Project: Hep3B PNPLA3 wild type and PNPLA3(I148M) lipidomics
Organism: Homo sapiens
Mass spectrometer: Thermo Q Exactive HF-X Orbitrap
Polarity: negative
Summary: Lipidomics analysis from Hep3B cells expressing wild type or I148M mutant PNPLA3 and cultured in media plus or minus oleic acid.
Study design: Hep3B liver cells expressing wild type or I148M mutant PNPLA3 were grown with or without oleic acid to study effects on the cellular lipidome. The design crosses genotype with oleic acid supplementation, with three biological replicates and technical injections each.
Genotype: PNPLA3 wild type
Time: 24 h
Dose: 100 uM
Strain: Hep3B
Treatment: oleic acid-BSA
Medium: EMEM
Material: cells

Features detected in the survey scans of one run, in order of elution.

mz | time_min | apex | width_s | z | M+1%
1594.084 | 10.87 | 3.0e5 | 5 | 1 | 74
898.482 | 10.87 | 1.7e5 | 7 | - | -
1465.072 | 10.87 | 1.2e5 | 7 | 1 | 119
864.555 | 10.87 | 1.2e5 | 5 | - | -
831.648 | 10.87 | 1.2e5 | 11 | - | -
691.511 | 10.89 | 3.4e5 | 13 | - | -
794.632 | 10.89 | 2.9e5 | 5 | - | -
892.464 | 10.89 | 2.1e5 | 5 | - | -
756.408 | 10.89 | 1.5e5 | 5 | - | -
1608.118 | 10.90 | 1.1e5 | 8 | - | -
762.426 | 10.92 | 3.6e5 | 9 | - | -
1526.021 | 10.92 | 3.6e5 | 5 | 1 | 111
762.573 | 10.92 | 2.3e5 | 6 | - | -
751.573 | 10.92 | 1.4e5 | 7 | - | -
744.597 | 10.92 | 1.1e5 | 12 | - | -
1482.072 | 10.93 | 2.8e5 | 16 | 1 | 106
1479.110 | 10.93 | 1.0e5 | 6 | - | -
713.561 | 10.95 | 2.0e5 | 10 | - | -
1491.088 | 10.95 | 1.8e5 | 7 | 1 | 87
467.447 | 10.95 | 1.5e5 | 17 | - | -
839.564 | 10.95 | 9.2e4 | 7 | - | -
782.111 | 10.98 | 3.1e5 | 8 | - | -
788.137 | 10.98 | 3.0e5 | 5 | - | -
795.014 | 10.99 | 2.7e5 | 8 | - | -
1620.095 | 10.99 | 1.8e5 | 6 | 1 | 88
702.586 | 10.99 | 9.8e4 | 8 | - | -
902.510 | 11.00 | 2.2e5 | 6 | - | -
1588.051 | 11.00 | 2.0e5 | 9 | 1 | 101
783.100 | 11.00 | 1.5e5 | 8 | - | -
777.940 | 11.00 | 1.2e5 | 7 | - | -
918.481 | 11.02 | 3.8e5 | 8 | 1 | 57
789.106 | 11.02 | 1.7e5 | 7 | - | -
796.034 | 11.02 | 1.6e5 | 8 | - | -
872.483 | 11.02 | 1.5e5 | 4 | - | -
924.499 | 11.03 | 1.9e5 | 7 | - | -
685.481 | 11.03 | 1.7e5 | 24 | - | -
1641.088 | 11.05 | 1.5e5 | 4 | - | -
720.498 | 11.06 | 2.6e5 | 6 | - | -
770.276 | 11.08 | 2.6e5 | 20 | - | -
782.891 | 11.08 | 2.4e5 | 19 | - | -
411.384 | 11.08 | 1.2e5 | 4 | - | -
722.535 | 11.09 | 3.3e5 | 8 | - | -
746.514 | 11.09 | 1.7e5 | 8 | - | -
912.521 | 11.09 | 1.6e5 | 7 | - | -
833.531 | 11.09 | 1.5e5 | 6 | - | -
206.640 | 11.09 | 1.2e5 | 6 | - | -
906.503 | 11.11 | 2.6e5 | 13 | - | -
761.581 | 11.12 | 3.0e5 | 14 | - | -
1608.121 | 11.12 | 2.9e5 | 7 | 1 | 95
846.539 | 11.12 | 2.3e5 | 18 | - | -
828.614 | 11.12 | 1.4e5 | 5 | - | -
776.438 | 11.14 | 2.4e5 | 5 | - | -
1420.038 | 11.15 | 1.5e5 | 9 | - | -
777.137 | 11.15 | 1.4e5 | 3 | - | -
937.582 | 11.16 | 2.4e5 | 3 | - | -
921.567 | 11.18 | 3.6e5 | 10 | - | -
758.535 | 11.18 | 3.2e5 | 4 | - | -
1634.138 | 11.18 | 2.9e5 | 9 | 1 | 96
762.586 | 11.18 | 1.9e5 | 8 | - | -
873.550 | 11.19 | 3.1e5 | 15 | 1 | 54
1660.151 | 11.19 | 2.6e5 | 8 | 1 | 65
776.133 | 11.19 | 1.9e5 | 5 | - | -
1602.088 | 11.19 | 1.5e5 | 8 | - | -
787.550 | 11.21 | 3.7e5 | 8 | - | -
806.572 | 11.21 | 2.8e5 | 23 | - | -
795.975 | 11.21 | 2.0e5 | 13 | - | -
439.416 | 11.21 | 1.9e5 | 17 | - | -
853.026 | 11.21 | 1.2e5 | 5 | - | -
802.648 | 11.22 | 3.6e5 | 9 | - | -
1669.125 | 11.22 | 3.2e5 | 7 | 1 | 85
793.560 | 11.22 | 2.4e5 | 10 | - | -
802.972 | 11.22 | 2.4e5 | 9 | - | -
200.645 | 11.22 | 1.4e5 | 15 | - | -
1566.075 | 11.24 | 2.8e5 | 7 | 1 | 103
744.547 | 11.24 | 2.5e5 | 15 | - | -
802.130 | 11.24 | 1.9e5 | 12 | - | -
425.400 | 11.24 | 1.7e5 | 16 | - | -
1592.088 | 11.25 | 3.2e5 | 9 | - | -
1601.063 | 11.27 | 3.7e5 | 12 | 1 | 93
814.540 | 11.27 | 2.5e5 | 6 | - | -
815.544 | 11.27 | 2.1e5 | 7 | - | -
809.230 | 11.27 | 2.0e5 | 15 | - | -
215.393 | 11.27 | 1.2e5 | 3 | - | -
1470.053 | 11.28 | 3.4e5 | 8 | 1 | 92
689.561 | 11.28 | 2.1e5 | 6 | - | -
857.515 | 11.28 | 1.9e5 | 8 | - | -
200.640 | 11.28 | 1.7e5 | 17 | - | -
1446.052 | 11.28 | 1.6e5 | 13 | 1 | 77
715.475 | 11.28 | 1.5e5 | 6 | - | -
782.495 | 11.30 | 3.3e5 | 8 | - | -
1478.021 | 11.30 | 3.0e5 | 4 | 1 | 87
1562.126 | 11.30 | 2.7e5 | 17 | - | -
1520.070 | 11.31 | 1.7e5 | 6 | - | -
1573.103 | 11.32 | 2.9e5 | 9 | - | -
339.200 | 11.32 | 2.0e5 | 10 | - | -
1625.064 | 11.35 | 2.8e5 | 4 | 1 | 143
762.598 | 11.35 | 2.7e5 | 11 | - | -
325.184 | 11.35 | 2.4e5 | 10 | - | -
1694.129 | 11.37 | 3.7e5 | 6 | - | -
232.931 | 11.37 | 2.8e5 | 9 | - | -
302.829 | 11.38 | 3.0e5 | 16 | - | -
221.644 | 11.38 | 2.9e5 | 6 | - | -
221.638 | 11.38 | 2.9e5 | 8 | - | -
221.394 | 11.40 | 3.6e5 | 6 | - | -
747.606 | 11.40 | 2.2e5 | 8 | - | -
894.297 | 11.41 | 3.8e5 | 6 | - | -
878.910 | 11.41 | 2.9e5 | 6 | - | -
766.572 | 11.41 | 2.7e5 | 5 | - | -
771.738 | 11.41 | 2.2e5 | 6 | - | -
759.390 | 11.41 | 2.2e5 | 10 | - | -
1527.043 | 11.41 | 1.7e5 | 8 | - | -
1553.056 | 11.44 | 3.4e5 | 8 | - | -
731.623 | 11.44 | 3.0e5 | 11 | - | -
1669.126 | 11.44 | 2.8e5 | 5 | 1 | 79
1673.077 | 11.44 | 2.7e5 | 5 | 1 | 113
710.650 | 11.44 | 1.9e5 | 22 | - | -
1678.096 | 11.44 | 1.6e5 | 5 | - | -
226.978 | 11.45 | 2.6e5 | 3 | - | -
299.919 | 11.45 | 2.2e5 | 4 | - | -
467.447 | 11.45 | 1.4e5 | 15 | - | -
860.540 | 11.45 | 1.4e5 | 9 | - | -
769.563 | 11.48 | 2.8e5 | 18 | - | -
1299.779 | 11.48 | 2.7e5 | 5 | - | -
1557.071 | 11.48 | 2.5e5 | 6 | - | -
1544.086 | 11.48 | 1.6e5 | 11 | - | -
473.283 | 11.48 | 1.5e5 | 20 | - | -
743.632 | 11.48 | 1.3e5 | 11 | - | -
699.496 | 11.48 | 1.2e5 | 10 | - | -
735.503 | 11.48 | 1.0e5 | 10 | - | -
1586.138 | 11.50 | 2.5e5 | 11 | - | -
802.131 | 11.50 | 1.0e5 | 6 | - | -
1560.120 | 11.51 | 1.8e5 | 13 | - | -
1507.058 | 11.51 | 1.4e5 | 5 | - | -
958.533 | 11.51 | 1.4e5 | 9 | - | -
1575.119 | 11.51 | 1.3e5 | 4 | - | -
811.578 | 11.51 | 1.0e5 | 4 | - | -
236.105 | 11.51 | 8.6e4 | 10 | - | -
844.532 | 11.53 | 2.1e5 | 19 | - | -
834.567 | 11.53 | 1.9e5 | 13 | - | -
770.571 | 11.53 | 1.3e5 | 17 | - | -
1571.107 | 11.53 | 1.1e5 | 6 | - | -
1472.067 | 11.53 | 1.0e5 | 11 | - | -
1506.059 | 11.53 | 8.8e4 | 14 | - | -
200.645 | 11.53 | 4.8e4 | 4 | - | -
1587.141 | 11.54 | 2.0e5 | 8 | 1 | 67
831.649 | 11.54 | 8.5e4 | 12 | - | -
814.539 | 11.56 | 2.7e5 | 6 | 1 | 48
814.558 | 11.56 | 1.7e5 | 14 | - | -
920.562 | 11.56 | 1.1e5 | 15 | - | -
702.588 | 11.56 | 1.0e5 | 19 | - | -
271.228 | 11.56 | 5.5e4 | 7 | - | -
835.570 | 11.57 | 1.6e5 | 14 | - | -
1612.148 | 11.57 | 1.4e5 | 8 | - | -
397.369 | 11.57 | 9.9e4 | 5 | - | -
249.964 | 11.57 | 6.9e4 | 15 | - | -
964.550 | 11.59 | 1.3e5 | 9 | 1 | 54
829.016 | 11.59 | 9.8e4 | 6 | - | -
499.435 | 11.59 | 6.5e4 | 10 | - | -
841.522 | 11.60 | 1.6e5 | 9 | - | -
1499.087 | 11.60 | 1.6e5 | 14 | 1 | 67
1594.101 | 11.60 | 1.6e5 | 10 | 1 | 96
900.499 | 11.60 | 1.4e5 | 15 | - | -
782.637 | 11.60 | 8.9e4 | 17 | - | -
302.827 | 11.60 | 7.8e4 | 12 | - | -
297.153 | 11.60 | 7.7e4 | 54 | - | -
232.931 | 11.60 | 6.3e4 | 6 | - | -
777.633 | 11.62 | 2.6e5 | 29 | - | -
1568.086 | 11.62 | 1.4e5 | 10 | 1 | 92
1528.048 | 11.62 | 9.0e4 | 5 | 1 | 104
795.635 | 11.62 | 8.9e4 | 12 | - | -
344.979 | 11.62 | 8.2e4 | 31 | - | -
220.877 | 11.62 | 7.0e4 | 13 | - | -
202.633 | 11.62 | 5.9e4 | 4 | - | -
720.590 | 11.62 | 5.5e4 | 5 | - | -
329.033 | 11.62 | 4.9e4 | 8 | - | -
202.637 | 11.62 | 4.9e4 | 6 | - | -
878.516 | 11.63 | 2.6e5 | 10 | 1 | 45
1553.061 | 11.63 | 2.4e5 | 6 | 1 | 58
870.482 | 11.63 | 2.3e5 | 9 | 1 | 47
735.581 | 11.63 | 1.8e5 | 18 | - | -
860.584 | 11.63 | 1.7e5 | 17 | 1 | 45
854.514 | 11.63 | 1.4e5 | 15 | - | -
740.158 | 11.63 | 1.2e5 | 6 | - | -
746.431 | 11.63 | 1.2e5 | 6 | - | -
734.688 | 11.63 | 1.1e5 | 7 | - | -
723.497 | 11.63 | 1.0e5 | 7 | 1 | 58
715.612 | 11.63 | 7.9e4 | 14 | - | -
817.295 | 11.63 | 7.3e4 | 5 | - | -
810.109 | 11.63 | 6.2e4 | 9 | - | -
212.911 | 11.63 | 4.3e4 | 5 | - | -
876.499 | 11.65 | 2.0e5 | 9 | 1 | 45
1482.053 | 11.65 | 1.6e5 | 6 | 1 | 87
481.332 | 11.65 | 1.6e5 | 24 | 1 | 48
740.890 | 11.65 | 1.1e5 | 8 | - | -
740.140 | 11.65 | 1.1e5 | 7 | - | -
812.579 | 11.65 | 8.3e4 | 8 | - | -
815.565 | 11.65 | 8.1e4 | 20 | - | -
1531.089 | 11.65 | 6.9e4 | 8 | - | -
800.546 | 11.66 | 2.8e5 | 16 | - | -
1525.103 | 11.66 | 2.1e5 | 9 | - | -
